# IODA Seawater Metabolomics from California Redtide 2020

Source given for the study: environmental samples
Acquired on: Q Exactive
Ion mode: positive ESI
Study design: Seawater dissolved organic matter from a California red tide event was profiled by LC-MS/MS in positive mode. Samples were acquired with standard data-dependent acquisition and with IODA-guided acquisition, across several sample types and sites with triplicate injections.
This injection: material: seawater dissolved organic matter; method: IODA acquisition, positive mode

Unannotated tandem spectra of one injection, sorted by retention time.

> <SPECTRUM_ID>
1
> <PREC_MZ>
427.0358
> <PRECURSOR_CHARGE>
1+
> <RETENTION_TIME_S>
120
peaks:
mz[140.0708] = 22
mz[197.0561] = 39
mz[198.0786] = 26
mz[209.0922] = 30
mz[212.0552] = 35
mz[223.0708] = 42
mz[237.0868] = 21
mz[239.1055] = 22
mz[241.1183] = 32
mz[251.1036] = 42
mz[253.1182] = 35
mz[269.1131] = 587
mz[271.1287] = 276
mz[285.1096] = 40
mz[299.1244] = 67
mz[300.1314] = 38
mz[317.1038] = 23
mz[427.0364] = 999
//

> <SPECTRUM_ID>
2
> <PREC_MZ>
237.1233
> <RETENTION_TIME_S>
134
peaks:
mz[87.0446] = 301
mz[91.0546] = 50
mz[93.0703] = 59
mz[107.0860] = 39
mz[120.0811] = 999
mz[123.0808] = 38
mz[133.1015] = 39
mz[135.0809] = 47
mz[149.0712] = 40
mz[159.1168] = 60
mz[166.0863] = 633
mz[177.0898] = 52
mz[177.1259] = 47
mz[191.1061] = 42
mz[191.1215] = 48
mz[219.1132] = 61
mz[219.1383] = 47
mz[237.1257] = 525
//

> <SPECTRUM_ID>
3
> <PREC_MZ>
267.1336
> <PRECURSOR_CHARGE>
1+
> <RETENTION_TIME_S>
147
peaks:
mz[87.0447] = 87
mz[93.0704] = 103
mz[95.0498] = 133
mz[99.0447] = 91
mz[119.0861] = 100
mz[120.0810] = 771
mz[147.0809] = 93
mz[147.1171] = 88
mz[151.0756] = 92
mz[161.0966] = 87
mz[166.0863] = 999
mz[189.1273] = 111
mz[221.1304] = 242
mz[231.1130] = 107
mz[249.1234] = 372
mz[249.1491] = 214
mz[250.1079] = 93
mz[267.1326] = 793
//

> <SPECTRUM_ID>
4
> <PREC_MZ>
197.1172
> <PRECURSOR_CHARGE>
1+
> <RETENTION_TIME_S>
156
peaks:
mz[93.0704] = 185
mz[95.0497] = 201
mz[95.0861] = 122
mz[105.0702] = 160
mz[107.0495] = 116
mz[107.0858] = 394
mz[109.0651] = 129
mz[109.1016] = 127
mz[123.0807] = 129
mz[133.1013] = 417
mz[135.1169] = 488
mz[137.0598] = 197
mz[137.0961] = 179
mz[151.0759] = 119
mz[151.1117] = 134
mz[161.0961] = 336
mz[179.1065] = 999
mz[197.1156] = 740
//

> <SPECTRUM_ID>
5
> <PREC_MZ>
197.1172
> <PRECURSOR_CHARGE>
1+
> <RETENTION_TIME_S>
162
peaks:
mz[91.0546] = 117
mz[93.0703] = 167
mz[95.0496] = 209
mz[95.0860] = 137
mz[105.0702] = 206
mz[107.0858] = 426
mz[109.0652] = 177
mz[119.0857] = 141
mz[123.0806] = 158
mz[133.1012] = 430
mz[135.1169] = 535
mz[137.0598] = 206
mz[137.0959] = 213
mz[151.0754] = 207
mz[151.1116] = 137
mz[161.0959] = 387
mz[179.1064] = 999
mz[197.1154] = 835
//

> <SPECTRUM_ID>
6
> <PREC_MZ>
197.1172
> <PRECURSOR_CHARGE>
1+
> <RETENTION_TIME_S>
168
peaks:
mz[81.0705] = 125
mz[93.0704] = 175
mz[95.0496] = 179
mz[95.0859] = 145
mz[105.0702] = 193
mz[107.0858] = 426
mz[109.0650] = 175
mz[109.1013] = 120
mz[123.0806] = 161
mz[133.1012] = 412
mz[135.1169] = 542
mz[137.0597] = 297
mz[137.0961] = 202
mz[151.0756] = 181
mz[151.1118] = 127
mz[161.0960] = 338
mz[179.1064] = 999
mz[197.1149] = 818
//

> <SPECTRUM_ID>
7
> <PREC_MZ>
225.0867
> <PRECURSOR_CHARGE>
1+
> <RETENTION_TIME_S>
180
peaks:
mz[99.0444] = 93
mz[105.0703] = 102
mz[107.0859] = 75
mz[109.0651] = 98
mz[109.1016] = 116
mz[119.0857] = 101
mz[121.1014] = 85
mz[123.0806] = 93
mz[147.0803] = 100
mz[161.0710] = 232
mz[161.0957] = 99
mz[164.0706] = 107
mz[165.0907] = 104
mz[179.0823] = 172
mz[207.0773] = 384
mz[207.1372] = 97
mz[208.0601] = 75
mz[225.0889] = 999
//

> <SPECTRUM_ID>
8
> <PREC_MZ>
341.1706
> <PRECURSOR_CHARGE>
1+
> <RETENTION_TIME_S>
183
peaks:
mz[89.0603] = 29
mz[103.0396] = 25
mz[108.0560] = 37
mz[120.0447] = 153
mz[176.0567] = 302
mz[194.0672] = 36
mz[233.1286] = 26
mz[259.0977] = 22
mz[267.0988] = 22
mz[267.1344] = 34
mz[269.1148] = 42
mz[277.1171] = 36
mz[282.1573] = 187
mz[295.0939] = 242
mz[313.1042] = 678
mz[323.1151] = 58
mz[326.1464] = 67
mz[341.1704] = 999
//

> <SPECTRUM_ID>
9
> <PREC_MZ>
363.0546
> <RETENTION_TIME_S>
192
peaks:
mz[206.1174] = 71
mz[225.1232] = 95
mz[269.1130] = 867
mz[305.1570] = 291
mz[327.1668] = 18
mz[345.1067] = 82
mz[345.1437] = 22
mz[363.0556] = 999
//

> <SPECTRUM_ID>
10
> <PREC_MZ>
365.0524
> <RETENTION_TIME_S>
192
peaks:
mz[86.0969] = 19
mz[95.0494] = 19
mz[109.0649] = 31
mz[135.0806] = 18
mz[225.1235] = 103
mz[233.0915] = 23
mz[259.0722] = 45
mz[269.1130] = 882
mz[287.0659] = 105
mz[301.0806] = 47
mz[319.1235] = 20
mz[329.1435] = 18
mz[347.0815] = 23
mz[347.1169] = 45
mz[347.1657] = 65
mz[365.0525] = 999
//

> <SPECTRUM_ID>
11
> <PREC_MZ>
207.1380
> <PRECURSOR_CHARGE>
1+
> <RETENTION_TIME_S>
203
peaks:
mz[91.0548] = 224
mz[95.0495] = 190
mz[105.0703] = 431
mz[107.0860] = 251
mz[109.0651] = 210
mz[119.0857] = 457
mz[123.0806] = 210
mz[133.0649] = 204
mz[133.1012] = 308
mz[143.0856] = 224
mz[147.0806] = 411
mz[147.1170] = 336
mz[149.0964] = 304
mz[161.0961] = 485
mz[161.1325] = 226
mz[189.0894] = 264
mz[189.1273] = 509
mz[207.1366] = 999
//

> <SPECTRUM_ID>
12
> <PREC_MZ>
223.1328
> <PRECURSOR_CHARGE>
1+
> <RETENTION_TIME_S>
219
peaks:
mz[93.0704] = 340
mz[95.0496] = 366
mz[105.0703] = 311
mz[107.0859] = 426
mz[121.1015] = 450
mz[123.0806] = 514
mz[135.0807] = 486
mz[145.1012] = 450
mz[149.0963] = 396
mz[159.1167] = 402
mz[163.0751] = 323
mz[163.0869] = 421
mz[163.1116] = 888
mz[165.0909] = 394
mz[177.0905] = 449
mz[177.1268] = 372
mz[205.1218] = 783
mz[223.1297] = 999
//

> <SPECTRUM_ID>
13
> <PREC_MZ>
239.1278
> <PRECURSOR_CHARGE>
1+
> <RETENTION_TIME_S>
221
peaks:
mz[85.0290] = 266
mz[89.0603] = 319
mz[95.0860] = 97
mz[107.0859] = 139
mz[109.1016] = 107
mz[119.0857] = 98
mz[133.0859] = 131
mz[133.1010] = 102
mz[135.0805] = 155
mz[137.0959] = 171
mz[161.0961] = 147
mz[163.0751] = 115
mz[175.1115] = 107
mz[179.1065] = 222
mz[197.1169] = 245
mz[203.1069] = 109
mz[221.1161] = 225
mz[239.1262] = 999
//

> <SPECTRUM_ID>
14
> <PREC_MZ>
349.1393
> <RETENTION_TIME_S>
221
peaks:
mz[83.0498] = 25
mz[105.0703] = 31
mz[107.0494] = 28
mz[109.0648] = 30
mz[145.1013] = 26
mz[217.0978] = 74
mz[257.1252] = 26
mz[267.1124] = 35
mz[271.1047] = 34
mz[285.1223] = 84
mz[289.1179] = 52
mz[295.1080] = 89
mz[303.1292] = 64
mz[313.1178] = 244
mz[331.0885] = 30
mz[331.1283] = 517
mz[331.1631] = 32
mz[349.1365] = 999
//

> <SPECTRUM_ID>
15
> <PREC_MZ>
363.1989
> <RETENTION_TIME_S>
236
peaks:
mz[86.0970] = 16
mz[91.0547] = 15
mz[95.0495] = 21
mz[97.0653] = 14
mz[105.0704] = 16
mz[109.0652] = 18
mz[120.0812] = 14
mz[147.0807] = 15
mz[161.0961] = 15
mz[201.0912] = 14
mz[243.1015] = 15
mz[253.1231] = 14
mz[271.0968] = 14
mz[299.1298] = 18
mz[317.1079] = 19
mz[345.1015] = 23
mz[345.1410] = 37
mz[363.1984] = 999
//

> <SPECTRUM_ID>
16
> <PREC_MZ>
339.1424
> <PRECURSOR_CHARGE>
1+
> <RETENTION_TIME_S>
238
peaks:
mz[95.0497] = 78
mz[95.0861] = 77
mz[105.0704] = 87
mz[109.0651] = 71
mz[121.0652] = 69
mz[145.1016] = 82
mz[147.0806] = 73
mz[157.1013] = 69
mz[159.1169] = 73
mz[187.1122] = 92
mz[215.1071] = 79
mz[229.1228] = 99
mz[257.1175] = 104
mz[275.0936] = 71
mz[275.1289] = 98
mz[303.1231] = 75
mz[321.1348] = 163
mz[339.1419] = 999
//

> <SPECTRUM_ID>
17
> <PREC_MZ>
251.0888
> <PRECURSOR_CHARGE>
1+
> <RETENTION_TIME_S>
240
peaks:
mz[95.0496] = 169
mz[107.0858] = 77
mz[119.0857] = 77
mz[120.0809] = 109
mz[131.0856] = 92
mz[145.1010] = 93
mz[149.0966] = 79
mz[159.1168] = 82
mz[173.0959] = 81
mz[173.1322] = 79
mz[177.0905] = 99
mz[187.1110] = 83
mz[191.1061] = 89
mz[210.1099] = 109
mz[219.1384] = 81
mz[233.1179] = 116
mz[233.1678] = 155
mz[251.0892] = 999
//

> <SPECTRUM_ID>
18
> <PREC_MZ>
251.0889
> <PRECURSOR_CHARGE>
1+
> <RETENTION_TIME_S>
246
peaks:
mz[95.0496] = 99
mz[101.0601] = 85
mz[107.0858] = 63
mz[119.0856] = 54
mz[120.0812] = 70
mz[125.0597] = 51
mz[131.0857] = 76
mz[135.0804] = 55
mz[145.1013] = 78
mz[159.1169] = 58
mz[163.1117] = 59
mz[173.0963] = 58
mz[177.0909] = 64
mz[191.1059] = 81
mz[205.1220] = 76
mz[233.0778] = 60
mz[233.1149] = 79
mz[251.0894] = 999
//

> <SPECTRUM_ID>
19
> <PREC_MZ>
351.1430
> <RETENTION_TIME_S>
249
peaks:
mz[95.0497] = 76
mz[105.0703] = 91
mz[123.0805] = 69
mz[131.0854] = 67
mz[135.0806] = 70
mz[159.0802] = 63
mz[161.0957] = 73
mz[173.0957] = 70
mz[185.0965] = 65
mz[199.1119] = 83
mz[245.1162] = 65
mz[259.1335] = 71
mz[269.1181] = 71
mz[287.1282] = 142
mz[305.1410] = 75
mz[315.1235] = 73
mz[333.1339] = 246
mz[351.1421] = 999
//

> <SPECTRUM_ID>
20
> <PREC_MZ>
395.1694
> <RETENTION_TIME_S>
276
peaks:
mz[86.0969] = 103
mz[97.0650] = 78
mz[145.1010] = 90
mz[201.1253] = 139
mz[229.1215] = 77
mz[241.1218] = 80
mz[243.1016] = 74
mz[257.1265] = 95
mz[285.1129] = 76
mz[285.1481] = 94
mz[313.1435] = 99
mz[331.1168] = 81
mz[331.1546] = 105
mz[349.1276] = 85
mz[359.1461] = 144
mz[377.1172] = 185
mz[377.1607] = 185
mz[395.1674] = 999
//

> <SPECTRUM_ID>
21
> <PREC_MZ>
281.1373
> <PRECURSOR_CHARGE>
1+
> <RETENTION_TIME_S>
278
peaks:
mz[81.0704] = 111
mz[91.0547] = 142
mz[105.0703] = 127
mz[109.0652] = 255
mz[131.0858] = 142
mz[133.1013] = 160
mz[145.1014] = 117
mz[161.0958] = 107
mz[171.1170] = 156
mz[175.1119] = 152
mz[189.1273] = 174
mz[199.1118] = 123
mz[203.1066] = 112
mz[217.1222] = 208
mz[235.1320] = 115
mz[245.1167] = 128
mz[263.1272] = 218
mz[281.1364] = 999
//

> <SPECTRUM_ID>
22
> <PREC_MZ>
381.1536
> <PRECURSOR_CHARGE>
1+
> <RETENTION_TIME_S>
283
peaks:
mz[81.0704] = 75
mz[95.0496] = 89
mz[109.0651] = 87
mz[109.1016] = 78
mz[229.1228] = 76
mz[243.1388] = 83
mz[261.1100] = 105
mz[271.1332] = 87
mz[299.1277] = 88
mz[301.0704] = 170
mz[303.1226] = 78
mz[317.1387] = 147
mz[335.1498] = 81
mz[345.1327] = 130
mz[345.1708] = 108
mz[363.1416] = 146
mz[363.1868] = 114
mz[381.1514] = 999
//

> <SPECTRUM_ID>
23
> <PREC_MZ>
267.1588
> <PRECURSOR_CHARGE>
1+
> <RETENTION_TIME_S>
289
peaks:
mz[109.1015] = 106
mz[111.0808] = 104
mz[119.0857] = 147
mz[127.0756] = 99
mz[133.1012] = 130
mz[135.1169] = 91
mz[147.0804] = 93
mz[161.0962] = 102
mz[165.0911] = 113
mz[175.1118] = 90
mz[189.1274] = 106
mz[203.1065] = 125
mz[203.1429] = 140
mz[221.1166] = 98
mz[231.1379] = 293
mz[249.1121] = 129
mz[249.1483] = 999
mz[267.1577] = 650
//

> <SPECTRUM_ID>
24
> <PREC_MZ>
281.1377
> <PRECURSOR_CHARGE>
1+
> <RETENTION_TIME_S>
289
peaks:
mz[95.0497] = 82
mz[105.0705] = 78
mz[109.0651] = 89
mz[119.0858] = 82
mz[133.1015] = 82
mz[157.1010] = 92
mz[161.0960] = 94
mz[175.1118] = 114
mz[189.1276] = 98
mz[199.1119] = 90
mz[203.1062] = 112
mz[207.1005] = 81
mz[217.1223] = 144
mz[221.1161] = 104
mz[235.1326] = 119
mz[245.1170] = 124
mz[263.1277] = 301
mz[281.1365] = 999
//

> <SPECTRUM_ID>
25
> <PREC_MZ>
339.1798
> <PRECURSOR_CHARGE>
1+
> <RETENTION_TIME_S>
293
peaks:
mz[93.0702] = 179
mz[105.0703] = 184
mz[107.0860] = 186
mz[109.0654] = 185
mz[121.0650] = 182
mz[149.0596] = 353
mz[151.0753] = 230
mz[191.1060] = 187
mz[229.1218] = 188
mz[235.1334] = 234
mz[261.1486] = 929
mz[275.1278] = 280
mz[277.1440] = 247
mz[303.1232] = 214
mz[303.1594] = 999
mz[321.1334] = 290
mz[321.1698] = 193
mz[339.1784] = 803
//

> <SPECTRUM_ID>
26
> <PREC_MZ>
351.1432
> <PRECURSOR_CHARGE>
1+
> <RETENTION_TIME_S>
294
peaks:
mz[93.0705] = 98
mz[95.0497] = 135
mz[109.0651] = 106
mz[109.1016] = 143
mz[119.0858] = 97
mz[133.1013] = 96
mz[161.0963] = 101
mz[165.1277] = 92
mz[241.1221] = 120
mz[269.1178] = 99
mz[273.1126] = 98
mz[287.1285] = 108
mz[291.1234] = 179
mz[305.1388] = 129
mz[315.1231] = 94
mz[333.1331] = 217
mz[333.1701] = 119
mz[351.1415] = 999
//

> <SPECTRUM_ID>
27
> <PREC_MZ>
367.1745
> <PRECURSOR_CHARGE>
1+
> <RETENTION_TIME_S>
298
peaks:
mz[105.0704] = 122
mz[107.0859] = 121
mz[111.0445] = 125
mz[123.0809] = 125
mz[149.0964] = 153
mz[157.1008] = 151
mz[161.0964] = 119
mz[173.0963] = 182
mz[219.1019] = 115
mz[243.1387] = 121
mz[257.1536] = 125
mz[285.1489] = 297
mz[303.1230] = 155
mz[303.1596] = 159
mz[331.1547] = 220
mz[349.1267] = 187
mz[349.1604] = 217
mz[367.1724] = 999
//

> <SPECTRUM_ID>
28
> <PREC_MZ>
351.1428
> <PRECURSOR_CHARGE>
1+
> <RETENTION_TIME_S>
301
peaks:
mz[95.0496] = 101
mz[107.0860] = 97
mz[109.0651] = 115
mz[131.0855] = 96
mz[133.1008] = 108
mz[135.0806] = 99
mz[151.0757] = 87
mz[171.1167] = 91
mz[199.1120] = 98
mz[245.1176] = 110
mz[273.1123] = 109
mz[287.1276] = 111
mz[291.1222] = 318
mz[305.1388] = 149
mz[315.1599] = 97
mz[333.1328] = 305
mz[333.1697] = 94
mz[351.1411] = 999
//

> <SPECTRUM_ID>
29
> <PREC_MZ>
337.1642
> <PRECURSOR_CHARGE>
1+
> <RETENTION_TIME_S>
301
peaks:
mz[105.0701] = 78
mz[107.0856] = 69
mz[109.0653] = 77
mz[131.0857] = 77
mz[135.0806] = 66
mz[157.1009] = 65
mz[193.0838] = 111
mz[213.1276] = 61
mz[231.1371] = 72
mz[245.1178] = 67
mz[249.1464] = 116
mz[273.1129] = 64
mz[273.1471] = 90
mz[291.1198] = 71
mz[301.1436] = 134
mz[319.1173] = 134
mz[319.1544] = 180
mz[337.1629] = 999
//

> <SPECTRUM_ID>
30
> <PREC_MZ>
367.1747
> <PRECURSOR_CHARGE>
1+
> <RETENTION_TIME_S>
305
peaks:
mz[95.0860] = 111
mz[105.0703] = 112
mz[109.0649] = 148
mz[119.0859] = 133
mz[121.0651] = 119
mz[123.0809] = 147
mz[149.0962] = 165
mz[173.0965] = 132
mz[187.1118] = 113
mz[201.0912] = 117
mz[261.1488] = 136
mz[285.1486] = 217
mz[303.1223] = 156
mz[303.1592] = 274
mz[331.1540] = 266
mz[349.1266] = 197
mz[349.1651] = 201
mz[367.1728] = 999
//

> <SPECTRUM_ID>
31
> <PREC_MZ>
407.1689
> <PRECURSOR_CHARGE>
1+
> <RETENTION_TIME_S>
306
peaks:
mz[91.0550] = 104
mz[95.0497] = 167
mz[105.0703] = 106
mz[109.0651] = 133
mz[121.0652] = 136
mz[131.0860] = 115
mz[135.0810] = 104
mz[147.0810] = 109
mz[173.0966] = 135
mz[255.1378] = 112
mz[297.1483] = 110
mz[327.1577] = 119
mz[343.1531] = 152
mz[353.1770] = 104
mz[371.1865] = 143
mz[389.1525] = 300
mz[389.1959] = 188
mz[407.1659] = 999
//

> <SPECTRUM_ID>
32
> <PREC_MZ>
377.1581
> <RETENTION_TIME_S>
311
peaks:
mz[81.0704] = 45
mz[93.0705] = 41
mz[95.0497] = 52
mz[109.0652] = 60
mz[119.0857] = 37
mz[135.0804] = 39
mz[145.1010] = 41
mz[147.0807] = 47
mz[173.0963] = 41
mz[285.1486] = 46
mz[313.1436] = 72
mz[315.1579] = 59
mz[331.1544] = 57
mz[341.1382] = 55
mz[359.1118] = 52
mz[359.1481] = 105
mz[359.1865] = 74
mz[377.1567] = 999
//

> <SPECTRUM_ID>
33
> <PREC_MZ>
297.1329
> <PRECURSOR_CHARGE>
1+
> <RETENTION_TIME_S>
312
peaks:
mz[107.0859] = 232
mz[109.0652] = 254
mz[119.0861] = 277
mz[145.1009] = 282
mz[159.1171] = 258
mz[173.0959] = 222
mz[177.0916] = 242
mz[187.1119] = 290
mz[191.1065] = 379
mz[205.1224] = 455
mz[215.1066] = 368
mz[219.1009] = 334
mz[232.9281] = 359
mz[233.1169] = 963
mz[251.1275] = 784
mz[261.1118] = 275
mz[279.1231] = 514
mz[297.1318] = 999
//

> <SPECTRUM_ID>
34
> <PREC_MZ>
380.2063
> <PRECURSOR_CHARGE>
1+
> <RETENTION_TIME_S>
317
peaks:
mz[91.0547] = 670
mz[93.0703] = 153
mz[105.0702] = 290
mz[120.0811] = 243
mz[129.0699] = 138
mz[131.0856] = 151
mz[133.0649] = 227
mz[150.0913] = 433
mz[158.0964] = 247
mz[268.1693] = 472
mz[286.1800] = 213
mz[304.1906] = 165
mz[344.1868] = 250
mz[345.1337] = 141
mz[345.1681] = 163
mz[362.1970] = 580
mz[363.1463] = 140
mz[380.2106] = 999
//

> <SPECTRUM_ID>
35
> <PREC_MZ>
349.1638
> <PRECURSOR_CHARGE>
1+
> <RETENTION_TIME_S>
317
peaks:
mz[93.0703] = 127
mz[95.0864] = 111
mz[105.0702] = 123
mz[107.0859] = 118
mz[109.0649] = 130
mz[121.0650] = 108
mz[147.0806] = 121
mz[149.0963] = 152
mz[151.0752] = 108
mz[161.0958] = 114
mz[257.1171] = 109
mz[281.1498] = 113
mz[285.1486] = 146
mz[303.1596] = 128
mz[331.1161] = 139
mz[331.1529] = 219
mz[331.1905] = 119
mz[349.1628] = 999
//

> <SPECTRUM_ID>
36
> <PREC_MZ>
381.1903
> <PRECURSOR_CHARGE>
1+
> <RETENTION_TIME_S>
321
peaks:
mz[105.0704] = 212
mz[137.0961] = 261
mz[149.0597] = 468
mz[149.0961] = 224
mz[161.0961] = 455
mz[173.0961] = 999
mz[189.1274] = 247
mz[191.0702] = 538
mz[201.0910] = 211
mz[239.1428] = 215
mz[281.1531] = 420
mz[285.1480] = 626
mz[299.1637] = 645
mz[309.1484] = 257
mz[317.1752] = 257
mz[327.1588] = 940
mz[345.1689] = 969
mz[381.1880] = 638
//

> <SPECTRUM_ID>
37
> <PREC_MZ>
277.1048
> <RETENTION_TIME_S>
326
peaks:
mz[93.0705] = 40
mz[107.0857] = 42
mz[139.0386] = 51
mz[145.1012] = 46
mz[157.1013] = 41
mz[159.1172] = 42
mz[171.1167] = 56
mz[193.0987] = 45
mz[199.0419] = 48
mz[214.0660] = 69
mz[215.0368] = 71
mz[217.1219] = 50
mz[231.1008] = 39
mz[231.1370] = 77
mz[259.0940] = 56
mz[259.1313] = 77
mz[262.0322] = 73
mz[277.1051] = 999
//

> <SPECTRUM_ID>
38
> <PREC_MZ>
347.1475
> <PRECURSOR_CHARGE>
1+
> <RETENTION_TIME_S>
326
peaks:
mz[93.0706] = 59
mz[109.0649] = 64
mz[119.0859] = 58
mz[131.0854] = 62
mz[145.1011] = 67
mz[157.1013] = 141
mz[161.0969] = 62
mz[163.1119] = 67
mz[203.1069] = 117
mz[265.1594] = 57
mz[269.1547] = 75
mz[283.1698] = 117
mz[293.1537] = 61
mz[301.1443] = 62
mz[311.1652] = 89
mz[329.1395] = 93
mz[329.1766] = 97
mz[347.1470] = 999
//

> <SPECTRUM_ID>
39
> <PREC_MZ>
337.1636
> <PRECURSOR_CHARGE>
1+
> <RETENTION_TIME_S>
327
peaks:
mz[81.0704] = 69
mz[109.0652] = 85
mz[119.0857] = 65
mz[123.0807] = 65
mz[137.0597] = 73
mz[145.1013] = 65
mz[161.0957] = 67
mz[171.1164] = 68
mz[175.1112] = 73
mz[255.1382] = 85
mz[259.1333] = 84
mz[273.1493] = 101
mz[277.1438] = 127
mz[291.1585] = 69
mz[301.1437] = 138
mz[319.1177] = 84
mz[319.1539] = 243
mz[337.1624] = 999
//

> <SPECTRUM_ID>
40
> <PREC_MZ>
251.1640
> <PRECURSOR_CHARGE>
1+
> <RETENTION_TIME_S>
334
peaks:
mz[89.0602] = 551
mz[95.0496] = 665
mz[107.0858] = 376
mz[121.1014] = 415
mz[131.0855] = 393
mz[135.0805] = 467
mz[145.1013] = 497
mz[149.0961] = 469
mz[163.1116] = 525
mz[173.1328] = 373
mz[187.1118] = 388
mz[191.1065] = 408
mz[191.1429] = 428
mz[205.1220] = 556
mz[215.1427] = 374
mz[233.1168] = 697
mz[233.1530] = 591
mz[251.1642] = 999
//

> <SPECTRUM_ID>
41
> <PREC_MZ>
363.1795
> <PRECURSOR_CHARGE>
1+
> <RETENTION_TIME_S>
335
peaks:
mz[105.0702] = 52
mz[107.0861] = 47
mz[119.0857] = 53
mz[147.0804] = 54
mz[149.0594] = 50
mz[157.1014] = 43
mz[163.0754] = 42
mz[173.0963] = 66
mz[191.0701] = 111
mz[281.1527] = 47
mz[285.1483] = 66
mz[287.1273] = 45
mz[299.1644] = 73
mz[303.1584] = 158
mz[327.1588] = 112
mz[345.1320] = 62
mz[345.1694] = 267
mz[363.1781] = 999
//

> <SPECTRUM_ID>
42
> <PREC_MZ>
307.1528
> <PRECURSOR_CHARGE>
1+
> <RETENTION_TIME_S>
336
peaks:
mz[81.0705] = 57
mz[93.0703] = 51
mz[95.0497] = 58
mz[95.0861] = 62
mz[107.0862] = 61
mz[109.0654] = 56
mz[119.0858] = 62
mz[121.1015] = 52
mz[145.1013] = 53
mz[147.0804] = 58
mz[157.1223] = 163
mz[159.1168] = 54
mz[187.1119] = 51
mz[243.1384] = 63
mz[271.1333] = 50
mz[289.1439] = 124
mz[289.1799] = 51
mz[307.1524] = 999
//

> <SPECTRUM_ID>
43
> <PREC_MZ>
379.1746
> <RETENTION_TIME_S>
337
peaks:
mz[93.0704] = 72
mz[105.0704] = 74
mz[107.0860] = 66
mz[135.0806] = 111
mz[149.0956] = 99
mz[157.1015] = 69
mz[165.0551] = 86
mz[177.0910] = 78
mz[189.0911] = 66
mz[269.1535] = 76
mz[297.1484] = 88
mz[301.1433] = 86
mz[315.1594] = 129
mz[325.1437] = 83
mz[343.1540] = 156
mz[361.1259] = 103
mz[361.1637] = 239
mz[379.1728] = 999
//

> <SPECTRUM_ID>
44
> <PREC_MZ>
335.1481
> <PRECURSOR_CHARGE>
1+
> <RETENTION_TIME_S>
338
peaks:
mz[81.0706] = 69
mz[109.0652] = 78
mz[119.0857] = 85
mz[137.0599] = 82
mz[159.1171] = 77
mz[191.0699] = 72
mz[221.0555] = 68
mz[229.1214] = 70
mz[233.0802] = 107
mz[243.1376] = 71
mz[271.1331] = 90
mz[275.1281] = 134
mz[289.1432] = 112
mz[299.1288] = 89
mz[317.1006] = 72
mz[317.1385] = 292
mz[317.1750] = 88
mz[335.1471] = 999
//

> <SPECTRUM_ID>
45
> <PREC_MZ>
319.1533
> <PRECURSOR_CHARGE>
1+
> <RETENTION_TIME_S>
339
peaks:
mz[95.0861] = 84
mz[107.0858] = 130
mz[109.0650] = 105
mz[119.0856] = 107
mz[123.0444] = 90
mz[147.0807] = 85
mz[148.0758] = 106
mz[151.0756] = 84
mz[157.1010] = 92
mz[166.0866] = 131
mz[217.0863] = 101
mz[255.1377] = 91
mz[259.1336] = 195
mz[273.1504] = 109
mz[277.1432] = 157
mz[301.1090] = 107
mz[301.1447] = 164
mz[319.1523] = 999
//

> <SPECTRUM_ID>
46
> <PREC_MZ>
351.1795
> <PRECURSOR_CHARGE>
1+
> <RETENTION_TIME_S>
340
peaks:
mz[81.0705] = 85
mz[93.0704] = 81
mz[95.0497] = 140
mz[95.0860] = 98
mz[109.0651] = 150
mz[109.1014] = 86
mz[123.0806] = 81
mz[131.0856] = 81
mz[133.1014] = 119
mz[135.0807] = 96
mz[175.1117] = 88
mz[223.0943] = 167
mz[287.1282] = 98
mz[305.1385] = 85
mz[315.1599] = 105
mz[333.1323] = 133
mz[333.1692] = 153
mz[351.1779] = 999
//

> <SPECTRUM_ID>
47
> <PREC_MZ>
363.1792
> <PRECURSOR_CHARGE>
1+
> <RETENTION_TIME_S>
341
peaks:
mz[107.0856] = 53
mz[109.0651] = 44
mz[119.0859] = 45
mz[135.0805] = 49
mz[149.0960] = 49
mz[173.0962] = 54
mz[191.0702] = 101
mz[261.1481] = 61
mz[267.1375] = 47
mz[281.1540] = 45
mz[285.1481] = 72
mz[287.1277] = 47
mz[299.1640] = 74
mz[303.1584] = 219
mz[327.1594] = 78
mz[345.1325] = 80
mz[345.1696] = 242
mz[363.1779] = 999
//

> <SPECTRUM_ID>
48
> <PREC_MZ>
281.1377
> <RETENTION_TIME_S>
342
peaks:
mz[107.0860] = 82
mz[109.0653] = 105
mz[119.0857] = 84
mz[133.1016] = 78
mz[147.1168] = 68
mz[151.0755] = 79
mz[161.0957] = 75
mz[175.1116] = 98
mz[189.1272] = 76
mz[203.1064] = 86
mz[217.1226] = 123
mz[221.1172] = 131
mz[235.1333] = 114
mz[245.1167] = 85
mz[245.1538] = 84
mz[263.1280] = 198
mz[263.1619] = 84
mz[281.1364] = 999
//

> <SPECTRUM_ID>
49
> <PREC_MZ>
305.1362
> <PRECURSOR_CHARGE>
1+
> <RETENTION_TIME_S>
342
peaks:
mz[81.0706] = 59
mz[91.0546] = 52
mz[93.0705] = 59
mz[107.0860] = 59
mz[109.0653] = 82
mz[119.0859] = 49
mz[121.1009] = 46
mz[131.0854] = 63
mz[145.1007] = 52
mz[151.0749] = 47
mz[161.0961] = 51
mz[171.1168] = 60
mz[191.1048] = 50
mz[241.1232] = 50
mz[259.1313] = 66
mz[287.1262] = 94
mz[287.1620] = 93
mz[305.1340] = 999
//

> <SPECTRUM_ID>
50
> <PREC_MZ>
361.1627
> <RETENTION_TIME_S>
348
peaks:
mz[79.0548] = 43
mz[81.0704] = 49
mz[83.0497] = 46
mz[95.0859] = 54
mz[105.0703] = 44
mz[109.1018] = 39
mz[119.0857] = 49
mz[145.1014] = 40
mz[147.0807] = 49
mz[187.1124] = 35
mz[255.1377] = 44
mz[297.1497] = 46
mz[317.1342] = 51
mz[317.1728] = 59
mz[325.1436] = 38
mz[325.1787] = 82
mz[343.1540] = 98
mz[361.1613] = 999
//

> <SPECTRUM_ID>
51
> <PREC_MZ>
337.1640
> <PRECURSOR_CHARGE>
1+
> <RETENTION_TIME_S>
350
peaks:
mz[81.0705] = 122
mz[95.0497] = 128
mz[105.0703] = 121
mz[107.0858] = 124
mz[109.0651] = 197
mz[119.0858] = 147
mz[137.0597] = 631
mz[151.0750] = 123
mz[175.1117] = 283
mz[193.1222] = 388
mz[217.1222] = 113
mz[259.1318] = 115
mz[273.1490] = 187
mz[277.1437] = 281
mz[291.1595] = 143
mz[301.1439] = 204
mz[319.1541] = 376
mz[337.1628] = 999
//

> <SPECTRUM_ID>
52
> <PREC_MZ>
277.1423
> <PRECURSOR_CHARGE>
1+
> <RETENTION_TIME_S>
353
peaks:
mz[81.0704] = 80
mz[93.0704] = 75
mz[95.0496] = 80
mz[105.0703] = 77
mz[107.0860] = 103
mz[123.0441] = 118
mz[133.1009] = 73
mz[151.0754] = 178
mz[171.1168] = 80
mz[217.0841] = 84
mz[217.1215] = 120
mz[219.1016] = 131
mz[231.1008] = 76
mz[231.1376] = 121
mz[235.1330] = 189
mz[259.0992] = 88
mz[259.1328] = 212
mz[277.1418] = 999
//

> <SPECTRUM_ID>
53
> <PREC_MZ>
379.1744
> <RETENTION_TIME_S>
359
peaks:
mz[81.0706] = 105
mz[95.0496] = 97
mz[105.0703] = 87
mz[135.0802] = 125
mz[137.0600] = 90
mz[145.1013] = 91
mz[179.0343] = 140
mz[189.0914] = 98
mz[255.1383] = 101
mz[283.1333] = 92
mz[297.1487] = 110
mz[301.1423] = 123
mz[315.1590] = 196
mz[319.1542] = 91
mz[333.1705] = 113
mz[343.1540] = 170
mz[361.1633] = 239
mz[379.1725] = 999
//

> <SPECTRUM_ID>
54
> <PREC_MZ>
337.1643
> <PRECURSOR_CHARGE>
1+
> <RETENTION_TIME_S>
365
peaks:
mz[81.0705] = 117
mz[109.0651] = 271
mz[119.0854] = 91
mz[137.0597] = 999
mz[151.0754] = 99
mz[157.1010] = 113
mz[171.1166] = 92
mz[175.1117] = 529
mz[193.1223] = 753
mz[259.1327] = 91
mz[263.1276] = 96
mz[273.1483] = 142
mz[277.1434] = 166
mz[301.1429] = 135
mz[301.1798] = 92
mz[319.1535] = 240
mz[319.1899] = 88
mz[337.1620] = 565
//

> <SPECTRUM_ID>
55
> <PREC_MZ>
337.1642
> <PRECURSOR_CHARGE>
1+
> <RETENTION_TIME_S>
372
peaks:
mz[81.0706] = 140
mz[107.0859] = 131
mz[109.0653] = 283
mz[119.0856] = 120
mz[121.1016] = 120
mz[137.0598] = 999
mz[157.1012] = 112
mz[161.0957] = 114
mz[173.0961] = 112
mz[175.1118] = 557
mz[193.1223] = 869
mz[259.1330] = 127
mz[273.1496] = 124
mz[277.1438] = 160
mz[301.1439] = 172
mz[319.1534] = 277
mz[319.1907] = 169
mz[337.1623] = 837
//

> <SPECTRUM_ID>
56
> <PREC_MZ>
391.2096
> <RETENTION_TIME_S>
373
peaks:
mz[81.0704] = 23
mz[93.0703] = 25
mz[95.0494] = 26
mz[95.0859] = 22
mz[105.0703] = 27
mz[107.0857] = 23
mz[109.0650] = 23
mz[121.1012] = 21
mz[133.1013] = 23
mz[147.0800] = 24
mz[149.0234] = 999
mz[167.0339] = 83
mz[257.1270] = 20
mz[329.1712] = 20
mz[347.1834] = 23
mz[373.1602] = 34
mz[373.2056] = 42
mz[391.2091] = 698
//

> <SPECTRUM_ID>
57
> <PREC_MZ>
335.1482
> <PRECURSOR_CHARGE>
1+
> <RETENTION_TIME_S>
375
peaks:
mz[81.0704] = 113
mz[93.0707] = 99
mz[95.0497] = 87
mz[95.0862] = 88
mz[105.0703] = 87
mz[107.0860] = 97
mz[109.0654] = 107
mz[109.1018] = 92
mz[119.0860] = 91
mz[121.1012] = 100
mz[159.1170] = 99
mz[191.0708] = 89
mz[233.0806] = 141
mz[275.1277] = 276
mz[299.1647] = 87
mz[317.1383] = 301
mz[317.1752] = 137
mz[335.1470] = 999
//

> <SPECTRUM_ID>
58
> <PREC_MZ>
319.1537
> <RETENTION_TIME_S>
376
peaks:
mz[81.0705] = 105
mz[93.0704] = 93
mz[95.0861] = 82
mz[107.0861] = 102
mz[109.0654] = 96
mz[119.0857] = 105
mz[120.0445] = 156
mz[121.1015] = 83
mz[157.1012] = 85
mz[213.1273] = 114
mz[231.1375] = 97
mz[255.1381] = 88
mz[259.1330] = 128
mz[273.1491] = 112
mz[301.1172] = 149
mz[301.1446] = 183
mz[301.1808] = 108
mz[319.1520] = 999
//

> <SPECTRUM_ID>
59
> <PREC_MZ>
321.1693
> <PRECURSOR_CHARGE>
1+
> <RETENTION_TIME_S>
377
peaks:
mz[81.0706] = 97
mz[93.0704] = 92
mz[95.0861] = 90
mz[97.0653] = 90
mz[105.0701] = 108
mz[107.0861] = 103
mz[109.0653] = 103
mz[109.1016] = 121
mz[121.1016] = 109
mz[123.0811] = 91
mz[135.0803] = 97
mz[139.1118] = 192
mz[257.1524] = 131
mz[261.1482] = 99
mz[275.1648] = 98
mz[285.1485] = 169
mz[303.1593] = 276
mz[321.1681] = 999
//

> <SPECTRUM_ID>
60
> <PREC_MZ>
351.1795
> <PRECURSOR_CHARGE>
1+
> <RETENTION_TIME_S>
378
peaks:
mz[93.0703] = 156
mz[95.0496] = 158
mz[95.0862] = 161
mz[105.0703] = 142
mz[107.0858] = 214
mz[109.0651] = 276
mz[109.1018] = 181
mz[119.0857] = 187
mz[133.1011] = 158
mz[135.0803] = 152
mz[145.1012] = 145
mz[159.1175] = 129
mz[287.1639] = 171
mz[315.1590] = 137
mz[315.1910] = 150
mz[333.1683] = 283
mz[333.2061] = 255
mz[351.1782] = 999
//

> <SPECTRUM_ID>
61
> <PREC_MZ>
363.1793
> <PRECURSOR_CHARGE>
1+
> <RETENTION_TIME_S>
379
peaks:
mz[81.0704] = 74
mz[93.0702] = 64
mz[95.0858] = 72
mz[119.0857] = 61
mz[133.1008] = 69
mz[145.1014] = 59
mz[157.1015] = 61
mz[161.0960] = 87
mz[173.0957] = 71
mz[259.1334] = 110
mz[285.1476] = 79
mz[287.1276] = 176
mz[299.1644] = 108
mz[303.1606] = 98
mz[317.1749] = 81
mz[327.1600] = 92
mz[345.1689] = 309
mz[363.1783] = 999
//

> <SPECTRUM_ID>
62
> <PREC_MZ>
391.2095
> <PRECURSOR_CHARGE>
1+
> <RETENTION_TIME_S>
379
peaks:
mz[81.0705] = 22
mz[93.0704] = 25
mz[95.0496] = 25
mz[105.0704] = 26
mz[109.0651] = 22
mz[121.0648] = 33
mz[135.0806] = 24
mz[149.0235] = 999
mz[167.0340] = 80
mz[355.1888] = 23
mz[373.1566] = 36
mz[373.2039] = 53
mz[391.2096] = 540
//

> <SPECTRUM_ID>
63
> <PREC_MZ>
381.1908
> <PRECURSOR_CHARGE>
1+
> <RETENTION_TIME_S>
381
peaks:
mz[95.0497] = 239
mz[105.0703] = 232
mz[109.0652] = 260
mz[111.0807] = 225
mz[119.0856] = 296
mz[131.0704] = 279
mz[137.0602] = 253
mz[175.1119] = 224
mz[181.1224] = 223
mz[245.1161] = 277
mz[259.1335] = 385
mz[287.1277] = 976
mz[299.1649] = 236
mz[303.1589] = 423
mz[327.1588] = 365
mz[345.1689] = 999
mz[363.1797] = 379
mz[381.1872] = 799
//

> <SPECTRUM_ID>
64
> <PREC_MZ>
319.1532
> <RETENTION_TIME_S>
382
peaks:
mz[93.0703] = 72
mz[107.0857] = 101
mz[109.0651] = 98
mz[119.0858] = 91
mz[123.0807] = 77
mz[131.0859] = 79
mz[133.1013] = 73
mz[135.0806] = 82
mz[147.0806] = 83
mz[151.0751] = 72
mz[157.1009] = 100
mz[255.1384] = 83
mz[259.1320] = 111
mz[273.1483] = 104
mz[277.1429] = 125
mz[301.1437] = 178
mz[301.1801] = 111
mz[319.1520] = 999
//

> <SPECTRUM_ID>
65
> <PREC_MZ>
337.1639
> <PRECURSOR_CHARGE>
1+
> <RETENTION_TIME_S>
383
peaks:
mz[81.0706] = 248
mz[93.0702] = 182
mz[107.0856] = 196
mz[109.0652] = 289
mz[119.0854] = 158
mz[121.0652] = 169
mz[123.0809] = 166
mz[133.1011] = 167
mz[137.0598] = 532
mz[161.0965] = 183
mz[175.1115] = 384
mz[193.1223] = 363
mz[273.1486] = 187
mz[277.1416] = 206
mz[291.1588] = 220
mz[301.1431] = 196
mz[319.1537] = 395
mz[337.1620] = 999
//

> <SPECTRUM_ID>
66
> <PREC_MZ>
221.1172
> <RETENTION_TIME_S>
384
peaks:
mz[85.0290] = 266
mz[90.9771] = 354
mz[95.0858] = 136
mz[105.0703] = 216
mz[119.0858] = 201
mz[133.1012] = 231
mz[137.0598] = 130
mz[137.0958] = 225
mz[147.1171] = 142
mz[161.0597] = 625
mz[161.0960] = 999
mz[161.1075] = 141
mz[163.0754] = 172
mz[165.0547] = 427
mz[175.1119] = 243
mz[179.1048] = 198
mz[203.1066] = 535
mz[221.1156] = 757
//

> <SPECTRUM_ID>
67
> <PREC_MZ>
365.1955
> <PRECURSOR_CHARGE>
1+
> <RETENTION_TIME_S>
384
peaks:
mz[93.0703] = 107
mz[95.0498] = 117
mz[109.0651] = 108
mz[119.0857] = 147
mz[121.0648] = 121
mz[131.0856] = 107
mz[145.1016] = 125
mz[157.1013] = 109
mz[163.1115] = 183
mz[181.1225] = 305
mz[203.1059] = 134
mz[283.1689] = 131
mz[287.1650] = 135
mz[301.1801] = 153
mz[311.1639] = 152
mz[329.1748] = 293
mz[347.1844] = 333
mz[365.1939] = 999
//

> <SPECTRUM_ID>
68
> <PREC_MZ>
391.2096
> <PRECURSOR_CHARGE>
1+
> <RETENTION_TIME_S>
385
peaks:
mz[95.0496] = 22
mz[107.0860] = 23
mz[109.0651] = 21
mz[147.0804] = 21
mz[149.0235] = 999
mz[167.0338] = 89
mz[373.1599] = 27
mz[373.2034] = 43
mz[391.2091] = 639
//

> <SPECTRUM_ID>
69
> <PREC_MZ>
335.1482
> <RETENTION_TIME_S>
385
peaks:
mz[93.0703] = 117
mz[95.0862] = 107
mz[107.0860] = 153
mz[109.0652] = 156
mz[123.0802] = 119
mz[133.1015] = 118
mz[149.0598] = 113
mz[157.1013] = 100
mz[159.1165] = 109
mz[229.1227] = 113
mz[271.1332] = 103
mz[271.1693] = 100
mz[275.1279] = 203
mz[289.1440] = 132
mz[299.1646] = 130
mz[317.1383] = 246
mz[317.1747] = 186
mz[335.1468] = 999
//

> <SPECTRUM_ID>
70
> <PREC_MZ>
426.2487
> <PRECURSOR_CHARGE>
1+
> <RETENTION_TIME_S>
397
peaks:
mz[105.0702] = 35
mz[107.0857] = 39
mz[149.0600] = 40
mz[151.0747] = 43
mz[181.1226] = 51
mz[191.0699] = 112
mz[245.1174] = 35
mz[259.1321] = 46
mz[261.1119] = 56
mz[261.1480] = 92
mz[285.1486] = 52
mz[287.1279] = 125
mz[303.1589] = 588
mz[345.1696] = 754
mz[363.1801] = 999
mz[391.1747] = 47
mz[408.2303] = 203
mz[426.2536] = 48
//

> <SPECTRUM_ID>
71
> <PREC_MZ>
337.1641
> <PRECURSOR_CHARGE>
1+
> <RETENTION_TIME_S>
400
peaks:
mz[93.0705] = 110
mz[107.0861] = 116
mz[109.0652] = 155
mz[123.0804] = 149
mz[137.0599] = 127
mz[149.0965] = 111
mz[177.0909] = 360
mz[205.0859] = 162
mz[227.1427] = 174
mz[231.1396] = 116
mz[245.1537] = 176
mz[255.1374] = 280
mz[273.1485] = 672
mz[283.1331] = 235
mz[301.1436] = 999
mz[319.1538] = 380
mz[319.1906] = 134
mz[337.1621] = 716
//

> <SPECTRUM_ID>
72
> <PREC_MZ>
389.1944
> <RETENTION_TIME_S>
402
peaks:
mz[79.0548] = 49
mz[81.0705] = 60
mz[91.0547] = 41
mz[93.0703] = 70
mz[95.0495] = 46
mz[95.0861] = 41
mz[105.0701] = 55
mz[107.0858] = 41
mz[109.0651] = 60
mz[109.1014] = 38
mz[121.0653] = 48
mz[137.0596] = 40
mz[143.0852] = 41
mz[157.1015] = 38
mz[161.0961] = 48
mz[201.0909] = 39
mz[371.1858] = 100
mz[389.1935] = 999
//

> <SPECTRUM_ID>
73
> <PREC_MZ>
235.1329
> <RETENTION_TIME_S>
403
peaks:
mz[91.0547] = 160
mz[93.0705] = 198
mz[105.0702] = 226
mz[107.0859] = 205
mz[119.0858] = 261
mz[123.0443] = 653
mz[133.1014] = 250
mz[147.0806] = 227
mz[147.1169] = 194
mz[157.1015] = 164
mz[161.0963] = 164
mz[161.1326] = 223
mz[171.1165] = 186
mz[175.1119] = 273
mz[189.1276] = 354
mz[203.1067] = 163
mz[217.1223] = 326
mz[235.1311] = 999
//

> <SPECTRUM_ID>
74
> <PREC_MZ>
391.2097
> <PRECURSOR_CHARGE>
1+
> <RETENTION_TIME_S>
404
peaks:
mz[81.0704] = 23
mz[93.0702] = 21
mz[95.0496] = 25
mz[105.0701] = 26
mz[107.0858] = 22
mz[109.0651] = 24
mz[119.0859] = 23
mz[121.0651] = 26
mz[121.1015] = 23
mz[131.0858] = 28
mz[133.1013] = 22
mz[135.0807] = 21
mz[149.0234] = 999
mz[167.0339] = 77
mz[355.1906] = 23
mz[373.1609] = 22
mz[373.1992] = 54
mz[391.2093] = 636
//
